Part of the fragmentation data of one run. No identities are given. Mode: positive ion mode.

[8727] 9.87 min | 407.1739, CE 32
183.0333/0.06,
199.0284/0.08,
223.0643/0.06,
239.0596/0.06,
241.0762/0.06,
263.0996/0.06,
265.0732/0.08,
313.1105/0.07,
315.0964/0.05,
319.1256/0.18,
331.1187/0.09,
337.1347/0.29,
345.1317/0.12,
353.1388/0.06,
363.1252/0.14,
371.1451/0.39,
375.2115/0.09,
389.1574/1.00

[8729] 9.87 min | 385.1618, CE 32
91.0564/0.29,
105.0681/0.25,
154.0465/0.31,
286.1147/0.51,
339.1994/0.31,
349.1615/0.43,
367.1601/1.00

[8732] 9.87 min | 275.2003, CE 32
81.0698/0.10,
91.0543/0.14,
93.0695/0.07,
95.0866/0.05,
105.0699/0.15,
107.0861/0.05,
119.0857/0.18,
121.1014/0.07,
131.0861/0.09,
133.1012/0.20,
145.1013/0.11,
147.1167/0.23,
159.1188/0.11,
161.1345/0.09,
173.1344/0.05,
197.0410/0.10,
257.1559/0.08,
275.2041/1.00

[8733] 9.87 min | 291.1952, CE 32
81.0703/0.14,
91.0544/0.11,
93.0700/0.12,
107.0850/0.13,
119.0857/0.12,
121.1016/0.10,
131.0859/0.17,
133.1012/0.10,
145.1016/0.18,
157.1020/0.11,
171.1178/0.14,
175.1116/0.56,
218.8682/0.26,
220.8840/0.11,
245.1904/0.12,
255.1758/0.22,
273.1852/1.00,
291.1928/0.91

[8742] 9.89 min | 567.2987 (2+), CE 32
89.0596/0.02,
133.0859/0.02,
141.8111/0.01,
141.8381/0.01,
567.2988/1.00,
1111.6084/0.13,
1112.5961/0.05

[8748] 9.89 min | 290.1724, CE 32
55.9346/0.01,
84.9597/0.01,
173.0957/0.01,
174.0993/0.02,
218.8677/0.04,
254.7585/0.01,
272.1664/0.03,
290.1714/1.00

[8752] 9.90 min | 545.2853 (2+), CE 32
86.0972/0.01,
87.0439/0.01,
89.0598/0.08,
110.0723/0.01,
111.0433/0.01,
133.0856/0.06,
136.3095/0.01,
177.1118/0.01,
201.1235/0.01,
505.5020/0.01,
545.2858/1.00,
557.2222/0.01,
1067.1005/0.01,
1067.5808/0.12,
1068.5820/0.06

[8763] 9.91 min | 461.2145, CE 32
215.8512/0.06,
245.1155/0.09,
252.9323/0.05,
345.1140/0.06,
355.1880/0.13,
371.1259/0.08,
372.1898/0.17,
373.2006/0.10,
389.1398/0.16,
397.1469/0.14,
399.2120/0.09,
407.1476/0.65,
415.2076/0.22,
425.1682/0.11,
443.2041/0.70,
461.2079/1.00

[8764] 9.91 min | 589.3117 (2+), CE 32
89.0599/0.01,
133.0861/0.01,
147.3132/0.01,
589.3122/1.00,
1155.6406/0.13,
1156.6147/0.06

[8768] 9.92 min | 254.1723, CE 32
158.1070/0.03,
170.1056/0.04,
171.1158/0.03,
172.1206/0.05,
184.1217/0.07,
185.1336/0.02,
186.1373/0.03,
198.1361/0.07,
212.1545/0.05,
222.1467/1.00,
241.0389/0.02

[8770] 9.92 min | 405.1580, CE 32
55.9342/0.03,
93.0689/0.03,
239.0513/0.02,
259.0584/0.02,
261.0753/0.04,
277.0634/0.06,
303.1584/0.22,
317.0922/0.14,
335.1056/0.26,
341.2104/0.02,
343.1098/0.08,
353.0952/0.07,
361.1237/0.10,
369.1288/0.18,
373.1975/1.00,
387.1406/0.44,
388.1278/0.04,
391.1819/0.14

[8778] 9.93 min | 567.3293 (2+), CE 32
87.0440/0.25,
89.0598/1.00,
95.0485/0.11,
111.0440/0.15,
113.0591/0.08,
133.0860/0.75,
137.0602/0.08,
141.8127/0.07,
141.8362/0.07,
155.0705/0.11,
177.1108/0.18,
199.0964/0.11,
239.1457/0.06,
243.1243/0.08,
287.1508/0.08,
391.1785/0.08,
1111.6099/0.98,
1112.6014/0.48

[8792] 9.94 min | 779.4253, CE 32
267.0904/0.03,
347.1519/0.02,
355.1582/0.03,
373.1685/0.09,
391.1789/0.19,
409.1896/1.00

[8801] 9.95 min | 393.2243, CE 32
375.2151/0.03,
393.2247/1.00

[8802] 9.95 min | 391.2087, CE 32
149.0246/0.01,
223.0652/0.01,
241.0741/0.01,
303.1662/0.02,
321.1749/0.01,
329.1655/0.01,
347.1607/0.01,
355.1648/0.02,
359.1812/0.02,
373.1855/0.08,
377.1893/0.08,
391.2065/1.00

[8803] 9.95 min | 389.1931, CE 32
55.9349/0.01,
72.9368/0.01,
227.0587/0.01,
259.0630/0.01,
277.0588/0.01,
308.0775/0.01,
334.0877/0.01,
345.1150/0.02,
371.1380/0.05,
371.1929/0.03,
389.1982/1.00

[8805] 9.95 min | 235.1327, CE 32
81.0699/0.14,
91.0542/0.13,
93.0699/0.22,
105.0701/0.13,
107.0493/0.20,
107.0856/0.16,
109.0650/0.13,
121.0650/0.28,
121.1008/0.14,
133.0652/0.22,
137.0597/0.37,
147.0806/0.13,
171.1167/0.31,
189.1272/0.44,
199.1116/0.16,
207.1403/0.15,
217.1219/0.38,
235.1295/1.00

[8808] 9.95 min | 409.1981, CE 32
167.0386/0.03,
170.9957/0.04,
207.0695/0.03,
223.0646/0.12,
225.0803/0.07,
241.0760/0.06,
243.0913/0.04,
249.0789/0.09,
267.0915/0.17,
285.1052/0.06,
303.1601/0.08,
321.1793/0.07,
329.1400/0.10,
345.1686/0.03,
347.1498/0.10,
355.1588/0.14,
373.1684/0.46,
391.1786/1.00

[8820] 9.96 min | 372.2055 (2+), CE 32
79.0539/0.03,
81.0695/0.05,
93.0692/0.04,
95.0850/0.03,
107.0855/0.03,
121.1013/0.09,
131.0853/0.03,
133.1012/0.03,
145.1018/0.03,
263.1996/0.04,
273.1852/0.04,
299.2000/0.16,
317.2114/0.13,
335.2231/0.03,
374.1698/0.04,
391.1790/1.00,
392.1812/0.16,
409.1911/0.15

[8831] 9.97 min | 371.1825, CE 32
72.9377/0.01,
299.2016/0.01,
301.1441/0.01,
339.1837/0.01,
353.1790/0.03,
357.1965/0.01,
371.1869/1.00

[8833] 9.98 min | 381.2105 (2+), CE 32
81.0698/0.04,
93.0694/0.06,
95.0855/0.06,
121.1005/0.10,
159.1176/0.04,
177.0542/0.07,
273.1807/0.05,
281.1906/0.12,
299.2007/0.24,
317.2118/0.21,
333.1722/0.04,
363.1824/0.08,
373.1691/0.24,
379.1959/0.10,
391.1783/1.00,
392.1827/0.18,
409.1898/0.38,
410.1927/0.08

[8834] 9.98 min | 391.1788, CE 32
149.0229/0.08,
303.1606/0.18,
347.1554/0.09,
355.1655/0.11,
359.1813/0.10,
373.1936/1.00,
377.1896/0.58

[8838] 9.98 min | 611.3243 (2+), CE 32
89.0593/0.01,
133.0854/0.01,
133.2864/0.01,
152.8170/0.01,
611.3255/1.00,
1199.6698/0.13,
1200.6401/0.06

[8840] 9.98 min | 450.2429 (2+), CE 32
87.0551/0.01,
112.5536/0.01,
223.1087/0.01,
335.2410/0.01,
345.2215/0.01,
360.1355/0.01,
387.2364/0.01,
404.1537/0.01,
404.2747/0.01,
405.2476/0.01,
406.2792/0.01,
415.2155/0.01,
419.8527/0.01,
432.2639/0.01,
433.2410/0.02,
450.2487/1.00,
877.4951/0.05,
878.4970/0.02

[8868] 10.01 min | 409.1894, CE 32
215.0501/0.03,
227.0496/0.03,
241.0709/0.04,
267.0878/0.04,
279.0807/0.03,
281.0978/0.03,
305.0949/0.04,
329.1200/0.08,
337.1356/0.04,
347.1315/0.27,
353.1238/0.06,
355.1399/0.11,
365.1403/0.14,
373.1498/0.45,
377.2170/0.03,
391.1631/0.64,
395.2271/0.06,
409.1840/1.00

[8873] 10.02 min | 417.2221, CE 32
355.1881/0.02,
373.1965/0.01,
399.2169/0.02,
417.2223/1.00

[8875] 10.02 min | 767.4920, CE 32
377.2299/0.07,
395.2406/1.00

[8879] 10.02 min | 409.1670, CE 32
215.0513/0.04,
241.0718/0.05,
261.0583/0.05,
265.0673/0.04,
267.0889/0.07,
279.0791/0.04,
281.0955/0.05,
305.1004/0.04,
329.1213/0.14,
337.1385/0.05,
347.1324/0.38,
353.1211/0.09,
355.1395/0.18,
365.1403/0.24,
371.1328/0.04,
373.1491/0.70,
391.1633/1.00,
395.2267/0.07

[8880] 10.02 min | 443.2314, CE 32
137.0468/0.03,
313.1472/0.04,
331.1583/0.20,
339.1595/0.04,
349.1689/0.29,
357.1736/0.16,
375.1847/0.15,
393.1948/0.69,
399.2170/0.02,
411.2058/1.00,
429.2149/0.16

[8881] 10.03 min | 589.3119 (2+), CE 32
87.0439/0.01,
89.0597/0.03,
133.0863/0.02,
147.3132/0.01,
147.3431/0.01,
177.1126/0.01,
589.3124/1.00,
1155.6404/0.12,
1156.6088/0.06

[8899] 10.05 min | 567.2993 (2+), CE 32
87.0442/0.01,
89.0598/0.08,
99.0441/0.01,
111.0428/0.01,
113.0588/0.01,
133.0856/0.06,
137.0606/0.01,
141.8139/0.01,
155.0700/0.01,
177.1129/0.02,
184.0750/0.01,
221.1360/0.01,
239.1461/0.01,
491.3586/0.01,
567.2993/1.00,
755.4471/0.01,
1111.6093/0.11,
1112.6022/0.05

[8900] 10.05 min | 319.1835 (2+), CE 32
81.0703/0.09,
93.0705/0.10,
95.0853/0.09,
119.0852/0.09,
131.0861/0.19,
133.1014/0.12,
145.1014/0.27,
147.1171/0.10,
157.1032/0.09,
159.1178/0.11,
171.1167/0.11,
185.1337/0.18,
187.1491/0.09,
261.1828/0.31,
273.1775/0.09,
283.2052/0.27,
296.1823/0.19,
301.2158/1.00

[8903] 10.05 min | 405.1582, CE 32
221.0460/0.02,
239.0535/0.02,
247.0633/0.02,
261.0778/0.02,
265.0731/0.02,
269.0838/0.03,
303.0837/0.02,
303.1555/0.23,
313.1062/0.02,
317.0948/0.15,
331.1154/0.02,
335.1046/0.23,
341.2082/0.02,
353.0963/0.06,
361.1082/0.04,
369.1266/0.06,
373.1984/1.00,
387.1412/0.27

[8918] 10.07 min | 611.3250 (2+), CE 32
89.0596/0.02,
133.0856/0.01,
152.8154/0.01,
152.8471/0.01,
611.3254/1.00,
1199.6666/0.13,
1200.6390/0.07

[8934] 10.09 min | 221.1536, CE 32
91.0555/0.10,
93.0709/0.09,
105.0698/0.39,
107.0858/0.12,
119.0856/0.35,
133.1016/0.16,
147.0804/0.23,
151.0757/0.13,
159.1165/0.13,
161.0999/0.10,
161.1324/0.83,
163.0060/0.10,
165.0911/0.33,
175.1507/0.20,
185.1325/0.16,
193.1585/0.24,
203.1427/0.36,
221.1570/1.00

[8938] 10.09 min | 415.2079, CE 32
337.1358/0.01,
379.1860/0.01,
397.1968/0.08,
415.2088/1.00

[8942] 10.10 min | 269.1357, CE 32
81.0695/0.02,
84.9596/0.03,
91.0540/0.03,
119.0868/0.02,
131.0846/0.02,
143.0861/0.03,
155.0837/0.02,
157.1016/0.02,
167.0845/0.02,
169.1012/0.03,
173.0952/0.02,
181.1007/0.02,
195.1170/0.02,
209.1260/0.06,
211.1484/0.04,
223.1472/0.03,
251.1858/0.03,
269.1362/1.00

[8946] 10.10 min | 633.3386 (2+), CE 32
89.0593/0.01,
133.0854/0.01,
138.1784/0.01,
158.3195/0.01,
158.4465/0.01,
633.3383/1.00,
1243.6901/0.13,
1244.6793/0.06

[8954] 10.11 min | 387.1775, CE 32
369.1651/0.07,
387.1773/1.00

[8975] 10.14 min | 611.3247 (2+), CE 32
89.0598/0.02,
133.0857/0.02,
152.8155/0.01,
152.8469/0.01,
611.3254/1.00,
1199.6666/0.12,
1200.6400/0.06

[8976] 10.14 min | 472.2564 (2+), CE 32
84.0813/0.01,
118.0545/0.01,
428.2852/0.01,
472.2567/1.00,
657.8475/0.01,
921.5312/0.07,
922.5125/0.02

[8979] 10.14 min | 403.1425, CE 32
183.0331/0.05,
265.0737/0.04,
275.0568/0.04,
283.1337/0.05,
289.0725/0.04,
301.1409/0.16,
315.1941/0.04,
333.0891/0.06,
339.1942/0.09,
341.1403/0.09,
349.1840/0.06,
357.2055/0.10,
359.1553/0.06,
367.1172/0.08,
367.1982/0.07,
371.1821/0.74,
385.1266/1.00,
389.1540/0.05

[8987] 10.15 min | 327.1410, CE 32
89.0602/0.21,
98.9845/0.63,
106.8887/0.16,
121.0621/1.00,
123.0411/0.73,
137.0569/0.77,
164.0819/0.24,
196.0722/0.43,
197.0794/0.90,
291.1942/0.24,
313.2079/0.21,
327.1396/0.63

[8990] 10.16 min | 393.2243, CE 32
375.2157/0.06,
393.2247/1.00

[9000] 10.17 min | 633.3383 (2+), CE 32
89.0598/0.01,
133.0854/0.01,
138.1759/0.01,
158.3180/0.01,
158.3524/0.01,
633.3392/1.00,
1243.6814/0.15,
1244.6855/0.07

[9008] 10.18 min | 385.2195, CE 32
88.0406/0.01,
258.7847/0.01,
283.1317/0.03,
321.1891/0.01,
339.1969/0.02,
353.1722/0.10,
367.1948/0.02,
371.1763/0.01,
385.2208/1.00

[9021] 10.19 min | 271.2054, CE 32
81.0698/0.39,
93.0698/0.29,
95.0856/0.36,
117.0703/0.36,
131.0857/0.77,
143.0849/0.34,
145.1011/0.79,
157.1019/0.42,
159.1166/1.00,
169.1017/0.32,
171.1164/0.46,
173.0984/0.33,
173.1350/0.58,
183.1170/0.37,
197.1317/0.36,
201.1280/0.60,
211.1492/0.30,
253.2043/0.69

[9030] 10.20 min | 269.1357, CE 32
84.9599/0.16,
91.0543/0.06,
92.9041/0.07,
134.8525/0.07,
143.0852/0.10,
152.8963/0.07,
157.1019/0.07,
171.1179/0.09,
173.0486/0.09,
181.1025/0.10,
195.1146/0.09,
209.1328/0.09,
211.1489/0.17,
211.2343/0.08,
237.0824/0.07,
251.1851/0.11,
269.1380/1.00

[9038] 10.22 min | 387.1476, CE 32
56.9648/0.04,
167.0385/0.02,
185.0478/0.04,
237.0805/0.03,
247.0642/0.03,
255.0856/0.03,
265.0741/0.04,
299.0943/0.09,
301.0771/0.02,
302.7623/0.02,
315.0931/0.02,
317.1074/0.15,
329.1034/0.03,
335.1144/0.02,
347.1160/0.03,
351.1305/0.02,
369.1368/0.59,
387.1517/1.00

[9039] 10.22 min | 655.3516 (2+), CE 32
133.0862/0.01,
163.8231/0.01,
163.8545/0.01,
184.0719/0.01,
655.3514/1.00,
1287.7015/0.13,
1288.7164/0.06

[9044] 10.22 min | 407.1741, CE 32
223.0625/0.05,
241.0730/0.06,
265.0679/0.05,
267.0880/0.08,
277.0511/0.07,
301.1026/0.07,
315.1021/0.05,
319.1237/0.33,
331.0971/0.08,
337.1335/0.52,
345.1364/0.22,
349.1074/0.06,
353.1231/0.06,
355.1371/0.05,
363.1232/0.06,
371.1370/0.45,
375.2190/0.13,
389.1539/1.00

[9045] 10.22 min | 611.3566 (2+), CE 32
87.0441/0.21,
89.0597/1.00,
95.0483/0.07,
99.0433/0.05,
111.0442/0.13,
113.0594/0.05,
131.0699/0.06,
133.0860/0.82,
137.0597/0.07,
155.0711/0.09,
177.1121/0.22,
199.0967/0.05,
239.1516/0.05,
243.1246/0.07,
287.1501/0.05,
375.2023/0.05,
1199.6716/0.46,
1200.6616/0.21

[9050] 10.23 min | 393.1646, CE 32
302.7997/0.21,
375.2136/1.00

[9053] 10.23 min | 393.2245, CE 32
375.2167/0.03,
393.2251/1.00

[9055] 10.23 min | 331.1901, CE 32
117.0697/0.07,
129.0703/0.08,
143.0854/0.07,
155.0863/0.08,
157.1012/0.08,
159.0804/0.20,
171.0813/0.11,
173.0957/0.08,
187.1118/0.09,
195.1172/0.08,
199.1123/0.08,
219.1173/0.11,
229.1231/0.08,
237.1275/0.17,
255.1371/0.09,
277.1580/0.09,
295.1686/0.21,
313.1795/1.00

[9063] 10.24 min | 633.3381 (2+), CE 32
89.0597/0.01,
133.0854/0.01,
158.3177/0.01,
158.3511/0.01,
633.3383/1.00,
1243.6802/0.14,
1244.6853/0.06

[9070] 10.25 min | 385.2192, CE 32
70.9583/0.01,
201.2420/0.01,
204.9924/0.01,
261.0390/0.01,
283.1325/0.04,
302.7523/0.01,
315.0697/0.01,
331.0808/0.01,
335.0926/0.01,
339.1791/0.01,
353.0991/0.01,
353.1761/0.16,
371.1196/0.01,
376.2139/0.01,
385.2185/1.00

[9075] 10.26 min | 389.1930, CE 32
56.9652/0.01,
185.0969/0.01,
264.0778/0.01,
265.0752/0.01,
301.1416/0.01,
345.1348/0.01,
353.1429/0.01,
371.1575/0.13,
389.1927/1.00

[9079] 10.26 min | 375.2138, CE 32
339.1917/0.02,
357.2036/0.53,
375.2120/1.00

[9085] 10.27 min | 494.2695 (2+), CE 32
123.5570/0.01,
156.0777/0.01,
157.0803/0.01,
494.2701/1.00,
965.5560/0.08,
966.5453/0.03

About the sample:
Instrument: Thermo Q Exactive HF-X Orbitrap
Sample: run type: pooled QC; chromatography: Reversed phase; Acquity UPLC HSS T3 C18 (100 x 2.1mm, 1.8um); material: Seminal plasma
Data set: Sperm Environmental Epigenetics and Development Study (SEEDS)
